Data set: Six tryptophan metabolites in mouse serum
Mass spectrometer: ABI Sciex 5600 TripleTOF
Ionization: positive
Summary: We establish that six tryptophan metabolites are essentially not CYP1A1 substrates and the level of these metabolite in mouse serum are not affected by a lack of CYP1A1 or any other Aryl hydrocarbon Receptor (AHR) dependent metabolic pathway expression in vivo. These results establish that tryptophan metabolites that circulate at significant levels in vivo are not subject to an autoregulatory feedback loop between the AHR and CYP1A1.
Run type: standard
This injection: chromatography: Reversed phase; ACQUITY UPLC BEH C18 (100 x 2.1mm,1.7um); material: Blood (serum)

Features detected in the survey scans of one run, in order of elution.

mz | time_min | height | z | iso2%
400.7612 | 18.97 | 1.8e3 | - | -
795.0690 | 18.97 | 1.7e3 | - | -
782.5700 | 19.01 | 2.2e5 | 1 | -
744.5582 | 19.01 | 9.6e3 | 1 | -
778.0470 | 19.01 | 8.7e3 | 1 | -
842.5209 | 19.01 | 3.8e3 | - | -
773.5907 | 19.01 | 3.7e3 | - | -
419.7515 | 19.01 | 2.0e3 | - | -
703.5796 | 19.01 | 1.9e3 | - | -
814.5820 | 19.01 | 1.7e3 | - | -
746.5697 | 19.05 | 8.8e3 | - | -
410.7625 | 19.05 | 5.2e3 | 2 | -
789.5415 | 19.05 | 4.3e3 | 2 | -
748.5268 | 19.05 | 3.8e3 | 1 | -
774.5637 | 19.05 | 3.4e3 | - | -
383.3673 | 19.05 | 3.3e3 | - | -
792.5975 | 19.05 | 3.2e3 | - | -
785.0354 | 19.05 | 2.8e3 | - | -
812.5362 | 19.05 | 2.1e3 | - | -
809.6488 | 19.05 | 2.1e3 | - | -
448.7231 | 19.05 | 1.7e3 | - | -
738.5097 | 19.05 | 1.7e3 | - | -
862.4893 | 19.05 | 1.6e3 | - | -
398.7626 | 19.09 | 1.9e4 | 2 | -
391.2753 | 19.09 | 5.5e3 | 2 | -
798.5362 | 19.09 | 4.5e3 | 1 | -
780.0795 | 19.09 | 2.8e3 | - | -
829.5558 | 19.09 | 2.5e3 | - | -
748.5758 | 19.09 | 2.3e3 | - | -
803.0475 | 19.09 | 2.1e3 | 2 | -
384.3743 | 19.09 | 1.9e3 | - | -
849.5382 | 19.09 | 1.7e3 | - | -
402.7738 | 19.09 | 1.7e3 | - | -
804.5534 | 19.13 | 2.0e4 | 1 | -
758.6372 | 19.13 | 5.2e3 | - | -
791.5553 | 19.13 | 4.8e3 | - | -
759.6365 | 19.13 | 4.5e3 | - | -
575.4970 | 19.13 | 2.5e3 | - | -
801.5851 | 19.13 | 2.3e3 | - | -
403.2756 | 19.13 | 2.2e3 | 2 | -
823.5363 | 19.13 | 2.1e3 | - | -
841.4972 | 19.13 | 2.1e3 | - | -
716.5325 | 19.13 | 1.8e3 | - | -
420.2530 | 19.13 | 1.6e3 | - | -
881.4866 | 19.17 | 2.9e3 | - | -
838.5099 | 19.17 | 2.8e3 | - | -
419.2543 | 19.17 | 2.4e3 | - | -
783.0594 | 19.17 | 2.0e3 | - | -
789.5545 | 19.21 | 4.4e3 | - | -
391.2786 | 19.21 | 4.3e3 | - | -
406.7500 | 19.21 | 3.4e3 | - | -
423.7705 | 19.21 | 2.0e3 | - | -
381.3498 | 19.21 | 1.9e3 | - | -
783.0758 | 19.21 | 1.8e3 | - | -
880.4776 | 19.25 | 3.2e3 | - | -
881.4741 | 19.25 | 3.0e3 | - | -
944.3926 | 19.29 | 1.6e3 | - | -
241.8844 | 19.52 | 6.0e3 | 1 | 11
246.8626 | 19.68 | 3.8e3 | - | -
287.8894 | 19.68 | 2.8e3 | - | -
